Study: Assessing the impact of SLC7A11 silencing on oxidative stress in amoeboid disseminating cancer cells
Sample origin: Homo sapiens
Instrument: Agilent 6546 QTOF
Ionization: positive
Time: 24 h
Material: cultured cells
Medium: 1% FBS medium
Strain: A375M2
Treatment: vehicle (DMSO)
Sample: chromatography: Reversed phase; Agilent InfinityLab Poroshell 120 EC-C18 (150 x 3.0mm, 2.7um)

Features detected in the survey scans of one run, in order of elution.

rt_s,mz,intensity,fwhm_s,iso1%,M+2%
923,423.230,5.8e3,11,-,-
925,227.123,1.2e4,6,-,-
925,332.327,6.6e3,11,-,-
926,327.128,1.1e4,6,-,-
926,353.153,5.7e3,7,-,-
927,211.142,2.0e4,6,-,-
927,293.143,8.6e3,6,-,-
928,301.072,1.5e4,7,-,-
928,320.201,1.1e4,8,-,-
929,263.234,5.9e3,12,-,-
930,435.149,3.2e4,10,29,-
932,426.159,1.7e4,6,28,-
932,555.362,4.9e3,33,-,-
935,310.268,1.3e4,5,-,-
936,475.387,7.1e3,5,45,-
937,710.189,5.0e3,12,-,-
938,1162.621,2.7e4,10,71,34
938,649.274,2.5e4,8,-,-
938,626.239,2.0e4,12,35,-
938,1178.614,1.3e4,8,67,28
938,829.268,9.4e3,7,32,-
938,765.296,6.3e3,11,-,-
938,765.303,5.8e3,7,-,-
938,332.596,5.4e3,12,-,-
938,390.333,4.9e3,6,-,-
939,1076.401,7.0e3,8,55,-
940,367.132,8.5e3,8,-,-
940,1078.305,5.9e3,7,75,-
940,274.095,5.1e3,5,-,-
941,453.072,3.0e4,6,32,-
941,244.261,6.5e3,5,-,-
941,134.098,5.4e3,18,-,-
943,230.245,3.0e4,6,21,-
943,547.238,7.9e3,6,36,-
943,140.000,5.6e3,49,-,-
944,773.267,2.0e4,7,-,-
944,628.339,7.4e3,6,48,-
944,523.174,5.8e3,9,-,-
945,381.184,2.4e4,8,25,-
947,228.266,1.1e4,7,-,-
947,387.318,9.4e3,6,35,-
947,295.088,6.6e3,7,-,-
949,207.030,1.4e4,6,-,-
949,387.137,1.1e4,8,-,-
949,228.241,5.5e3,5,-,-
950,451.168,1.6e4,13,31,-
950,280.260,1.2e4,6,-,-
950,223.061,8.0e3,6,-,-
950,453.206,6.1e3,22,-,-
950,279.018,5.8e3,4,-,-
950,469.179,5.2e3,8,41,-
950,325.024,5.1e3,5,-,-
953,627.213,7.4e3,6,41,-
954,611.240,2.5e4,6,34,11
954,391.206,6.0e3,9,-,-
954,225.193,5.0e3,7,-,-
955,270.277,1.5e4,7,19,-
955,789.242,7.1e3,6,43,-
955,277.138,6.4e3,7,-,-
956,467.153,2.9e4,6,31,11
957,475.335,5.1e3,7,-,-
958,272.256,1.3e4,7,-,-
958,294.237,6.0e3,7,-,-
959,102.090,9.5e3,6,-,-
959,356.208,6.3e3,6,-,-
960,405.153,4.8e3,6,-,-
961,402.318,1.3e4,5,38,-
961,389.180,6.9e3,7,-,-
961,363.294,6.5e3,7,-,-
962,563.371,1.6e4,14,29,-
962,1162.623,1.3e4,8,63,43
962,296.180,9.0e3,6,-,-
963,342.388,6.1e3,15,-,-
964,326.375,1.8e4,10,35,-
964,273.107,1.8e4,8,23,-
965,341.385,1.3e4,22,-,-
965,551.206,5.9e3,7,-,-
965,242.282,5.6e3,6,-,-
966,410.370,2.1e4,6,25,-
967,501.321,5.7e3,8,-,-
969,309.081,8.2e3,7,-,-
969,751.286,7.9e3,7,46,-
969,110.007,5.0e3,18,-,-
970,555.382,6.0e3,17,-,-
971,469.178,6.5e3,6,-,-
971,626.240,5.5e3,25,-,-
972,270.277,3.0e4,6,22,-
972,277.250,2.4e4,23,26,-
972,563.373,5.0e3,7,-,-
973,538.247,1.4e4,7,35,-
973,626.236,4.9e3,9,-,-
974,380.324,1.2e4,5,27,-
975,455.221,2.0e4,10,37,-
976,271.185,1.9e4,8,14,-
976,317.150,9.3e3,7,-,-
976,502.139,6.0e3,5,-,-
976,283.271,5.3e3,6,-,-
977,486.162,1.6e4,7,42,-
977,342.370,1.3e4,7,-,-
977,1287.667,6.6e3,7,74,-
978,318.298,6.1e3,4,-,-
978,776.278,5.0e3,7,-,-
979,310.156,7.9e3,7,29,-
979,302.303,7.4e3,5,-,-
979,348.322,6.8e3,4,-,-
979,417.276,5.3e3,13,28,-
980,340.354,1.3e4,6,-,-
981,329.314,7.8e3,5,-,-
981,228.267,5.2e3,8,-,-
982,351.296,1.1e4,6,-,-
982,323.265,6.4e3,5,-,-
982,430.244,5.1e3,6,-,-
983,313.319,6.3e3,7,-,-
983,353.147,5.1e3,6,-,-
984,277.177,1.6e4,7,21,-
984,262.141,8.6e3,7,-,-
984,333.134,6.1e3,7,-,-
984,374.161,5.9e3,7,-,-
985,339.151,2.2e4,7,24,-
985,342.370,1.3e4,6,-,-
986,554.368,2.0e4,29,-,-
986,244.262,6.5e3,6,-,-
987,554.378,2.0e4,10,-,-
988,453.184,3.2e4,8,25,7
988,664.196,1.2e4,6,50,-
989,469.158,1.1e4,6,36,-
989,338.126,7.0e3,13,-,-
989,301.253,6.5e3,8,-,-
990,555.375,7.8e3,14,-,-
990,288.919,7.3e3,165,-,-
990,1067.790,5.2e3,10,-,-
993,282.277,7.0e3,6,-,-
993,316.318,6.4e3,5,-,-
994,351.211,5.5e3,37,-,-
995,419.237,9.6e3,7,32,-
995,474.256,9.4e3,5,18,-
996,342.370,1.5e4,6,-,-
996,409.143,9.1e3,14,-,-
996,435.210,7.5e3,7,-,-
996,220.932,6.7e3,238,-,-
996,343.372,5.9e3,6,-,-
997,342.297,5.0e3,6,-,-
998,554.378,2.3e4,6,-,-
998,340.354,1.7e4,6,-,-
998,489.299,8.1e3,11,-,-
998,323.302,5.8e3,4,-,-
999,769.298,2.3e4,8,42,18
1000,785.269,6.4e3,9,55,-
1001,789.242,1.1e4,12,46,-
1001,555.377,9.3e3,5,29,-
1001,447.122,8.0e3,6,-,-
1001,429.075,6.2e3,6,41,-
1002,540.390,6.6e3,66,29,-
1002,140.000,6.3e3,69,-,-
1002,335.216,5.6e3,37,-,-
1002,899.324,5.4e3,8,-,-
1003,388.091,1.3e4,7,31,-
1003,886.518,8.8e3,6,67,24
1003,348.323,6.7e3,6,-,-
1004,299.180,9.9e3,7,-,-
1005,118.085,8.2e3,82,-,-
1005,628.194,6.1e3,6,-,-
1006,340.354,1.6e4,6,37,-
1006,267.277,7.0e3,6,-,-
1006,519.252,5.3e3,6,-,-
1007,316.318,2.9e4,5,18,-
1007,338.300,6.4e3,5,-,-
1008,282.276,3.3e4,6,21,-
1008,554.385,2.7e4,13,-,-
1008,300.288,9.0e3,6,-,-
1008,445.179,7.7e3,16,32,-
1008,322.269,5.6e3,5,-,-
1009,228.266,7.1e3,9,-,-
1009,619.194,6.2e3,7,57,-
1010,419.157,2.8e4,6,27,-
1010,898.314,1.2e4,18,49,19
1010,293.067,9.5e3,6,-,-
1010,423.133,6.9e3,6,-,-
1010,556.365,4.9e3,37,-,-
1011,255.120,3.0e4,6,17,-
1011,237.110,2.3e4,6,15,-
1011,209.115,2.2e4,6,12,-
1011,349.131,1.2e4,6,18,-
1011,383.324,7.0e3,6,-,-
1011,293.171,5.8e3,7,-,-
1011,349.139,5.7e3,9,-,-
1011,219.136,5.6e3,7,-,-
1012,232.110,1.3e4,7,23,-
1012,383.179,8.6e3,11,32,-
1012,917.596,5.8e3,11,-,-
1012,918.599,5.7e3,9,-,-
1013,342.370,2.0e4,6,33,-
1013,403.196,1.8e4,10,26,-
1013,290.282,7.4e3,5,-,-
1014,515.278,1.7e4,23,33,14
1015,570.362,7.5e3,58,-,-
1015,398.238,4.8e3,6,-,-
1016,349.179,6.1e3,165,-,-
1017,374.324,2.2e4,6,26,-
1017,249.155,5.7e3,94,-,-
1017,349.195,5.3e3,18,-,-
1017,487.356,5.2e3,46,-,-
1017,385.160,5.0e3,10,-,-
1018,554.379,2.5e4,8,-,-
1018,340.355,2.2e4,5,22,-
1018,587.298,8.2e3,17,37,-
1018,511.247,5.2e3,17,-,-
1019,453.185,2.6e4,6,37,7
1019,469.159,6.9e3,8,-,-
1019,519.170,5.7e3,7,42,-
1020,277.175,8.8e3,11,-,-
1020,537.204,5.7e3,8,-,-
1020,494.372,5.4e3,9,-,-
1021,365.310,2.0e4,6,26,-
1021,449.145,1.8e4,6,31,-
1021,789.243,1.6e4,7,48,25
1021,316.318,9.2e3,5,-,-
1021,393.305,8.5e3,7,32,-
1021,268.261,6.6e3,8,-,-
1021,343.329,6.6e3,6,-,-
1021,338.300,5.5e3,4,-,-
1022,371.324,1.0e4,6,30,-
1022,372.308,8.9e3,6,-,-
1022,456.196,8.5e3,13,35,-
1024,493.371,1.0e4,9,-,-
1025,513.263,8.7e3,16,29,-
1026,416.348,7.0e3,6,30,-
1027,258.277,2.0e4,6,-,-
1028,569.359,2.2e4,58,-,-
1028,380.253,1.9e4,6,20,-
1028,402.235,1.6e4,7,21,-
1028,264.266,1.3e4,6,19,-
1029,1051.792,2.4e4,31,63,34
1029,319.055,1.6e4,9,18,22
1029,1067.783,9.6e3,36,61,42
1029,1068.788,6.8e3,32,44,32
1031,256.261,8.7e3,33,28,-
1032,507.194,9.6e3,8,31,-
1032,503.336,5.7e3,11,-,-
1032,423.195,5.1e3,7,-,-
1033,443.331,5.5e3,34,-,-
1033,531.402,5.3e3,35,-,-
1034,342.370,3.2e4,6,31,-
1034,967.581,1.5e4,11,65,30
1034,256.298,8.0e3,6,21,-
1035,135.079,1.0e4,5,-,-
1035,983.560,5.3e3,8,55,-
1036,119.084,2.0e4,6,11,-
1036,460.266,1.5e4,7,36,-
1036,103.955,1.1e4,193,-,-
1036,854.399,7.8e3,5,-,-
1036,281.136,7.4e3,5,-,-
1036,293.293,6.9e3,6,-,-
1036,499.159,6.4e3,6,25,-
1036,871.369,5.3e3,6,-,-
1036,432.235,5.1e3,7,-,-
1037,476.262,9.0e3,10,29,-
1037,701.283,5.8e3,10,41,-
1038,805.526,6.3e3,8,61,-
1038,285.105,5.3e3,7,-,-
1039,359.143,8.9e3,7,-,-
1039,391.326,7.5e3,7,-,-
1040,474.411,6.8e3,4,-,-
1040,340.372,6.1e3,12,-,-
1040,317.293,5.6e3,5,-,-
1041,340.355,2.7e4,6,24,-
1041,475.321,9.2e3,51,46,-
1041,305.169,5.9e3,11,-,-
1042,617.243,1.6e4,9,44,15
1042,329.133,1.3e4,7,22,-
1042,410.371,7.1e3,7,31,-
1042,327.175,5.7e3,9,-,-
1042,105.953,5.6e3,121,-,-
1043,555.371,1.1e4,11,-,-
1043,518.438,5.2e3,9,40,-
1044,395.164,2.8e4,14,23,-
1044,409.339,1.4e4,6,34,-
1044,1067.803,6.4e3,8,-,-
1044,251.124,6.4e3,6,-,-
1044,113.059,5.7e3,17,-,-
1045,334.308,6.7e3,4,-,-
1046,433.339,1.2e4,6,45,-
1046,295.188,4.9e3,9,-,-
1047,241.141,1.3e4,7,20,-
1047,107.084,1.2e4,6,-,-
1047,135.079,1.2e4,7,-,-
1047,339.151,1.1e4,10,-,-
1047,269.136,1.0e4,7,-,-
1047,555.392,9.5e3,15,-,-
1047,393.148,8.8e3,8,42,-
1047,181.120,7.6e3,7,-,-
1047,408.289,5.1e3,9,-,-
1048,163.074,9.6e3,7,-,-
1048,339.153,8.4e3,10,-,-
1048,331.166,7.4e3,6,-,-
1048,410.183,6.6e3,11,-,-
1048,209.115,5.9e3,9,-,-
1048,469.143,5.6e3,7,-,-
1048,367.164,5.2e3,6,-,-
1049,359.143,8.8e3,6,-,-
1050,490.286,1.4e4,8,38,-
1050,468.304,1.2e4,8,37,-
1050,104.106,1.1e4,10,-,-
1051,409.180,2.6e4,10,-,-
1051,417.140,1.4e4,7,27,-
1051,325.093,5.4e3,6,-,-
1051,547.340,5.0e3,10,-,-
1052,425.154,7.1e3,11,29,-
1053,305.281,1.2e4,37,-,-
1053,493.243,1.1e4,7,55,-
1053,555.385,1.1e4,22,-,-
1053,963.497,9.9e3,6,70,-
1053,351.174,8.0e3,7,-,-
1053,298.307,5.9e3,6,-,-
1053,556.376,4.9e3,16,-,-
1054,194.116,8.5e3,6,-,-
1055,343.148,7.9e3,9,-,-
1055,495.216,5.7e3,6,-,-
1056,471.230,1.1e4,7,75,-
1056,335.216,7.3e3,20,26,-
1057,307.074,1.1e4,8,22,-
1057,821.475,5.0e3,7,65,-
1058,951.592,1.1e4,6,50,23
1058,449.145,5.9e3,7,-,-
1059,771.514,1.7e4,9,49,19
1059,318.313,1.5e4,5,34,-
1059,427.169,9.7e3,17,31,-
1059,235.131,9.4e3,8,-,-
1059,415.119,8.5e3,6,-,-
1059,273.086,6.9e3,7,-,-
1059,249.155,5.4e3,46,-,-
1060,913.547,1.5e4,6,56,23
1060,281.293,1.2e4,6,-,-
1060,377.163,6.2e3,7,-,-
1060,355.299,4.9e3,10,-,-
1062,340.374,4.9e3,36,-,-
1063,412.199,9.7e3,19,-,-
1063,421.216,5.2e3,7,-,-
1064,451.190,1.3e4,7,28,-
1064,249.108,1.1e4,7,-,-
1064,299.100,1.1e4,6,15,-
1064,307.222,7.5e3,10,26,-
1065,357.162,4.9e3,7,-,-
1066,539.205,2.2e4,6,30,-
1066,315.154,1.5e4,8,18,-
1066,342.370,1.4e4,6,30,-
1066,423.195,1.4e4,7,22,-
1067,310.233,1.2e4,7,-,-
1067,371.143,8.1e3,12,22,-
1067,118.085,7.7e3,49,-,-
1067,555.180,6.6e3,7,-,-
1067,824.634,5.8e3,7,50,-
1068,555.383,1.3e4,8,-,-
1069,682.350,9.7e3,6,46,-
1069,417.279,5.6e3,7,-,-
1070,407.164,1.9e4,7,19,-
1070,373.253,6.7e3,7,-,-
1071,285.201,7.4e3,8,-,-
1072,332.329,1.2e4,5,-,-
1072,329.227,8.5e3,6,-,-
1074,514.237,5.4e3,13,-,-
1075,515.257,7.2e3,5,46,-
1075,583.268,7.1e3,8,38,-
1075,121.976,5.8e3,51,-,-
1075,609.332,5.4e3,6,-,-
1076,453.164,2.8e4,8,26,12
1076,337.232,1.3e4,9,27,-
1077,555.390,1.3e4,21,-,-
1077,951.591,1.0e4,8,61,17
1078,507.215,8.6e3,9,-,-
1078,369.258,5.0e3,11,-,-
1079,493.243,1.8e4,6,64,-
1079,457.151,6.3e3,7,-,-
1079,782.564,5.1e3,8,-,-
1080,963.497,2.9e4,6,58,22
1080,300.287,6.5e3,13,-,-
1080,556.371,5.3e3,5,-,-
1082,381.258,1.5e4,9,24,-
1082,385.340,1.1e4,6,30,-
1082,425.284,7.2e3,9,27,-
1082,321.237,4.9e3,41,-,-
1082,249.181,4.9e3,9,-,-
1083,471.230,2.0e4,5,43,-
1083,539.241,1.9e4,8,28,-
1083,935.446,9.5e3,6,54,-
1083,429.185,6.5e3,10,31,-
1083,367.127,5.1e3,10,-,-
1083,754.528,4.9e3,11,-,-
1084,268.298,8.2e3,5,-,-
1085,520.248,1.6e4,6,27,-
1085,526.288,8.2e3,8,-,-
1085,381.185,5.1e3,12,-,-
1086,451.170,1.9e4,6,25,27
1086,548.270,1.0e4,6,32,-
1086,590.451,7.1e3,41,-,-
1086,875.445,6.1e3,5,-,-
1086,469.178,5.1e3,10,-,-
1087,312.360,1.5e4,4,25,-
1087,516.302,1.1e4,12,27,-
1087,448.251,4.9e3,16,-,-
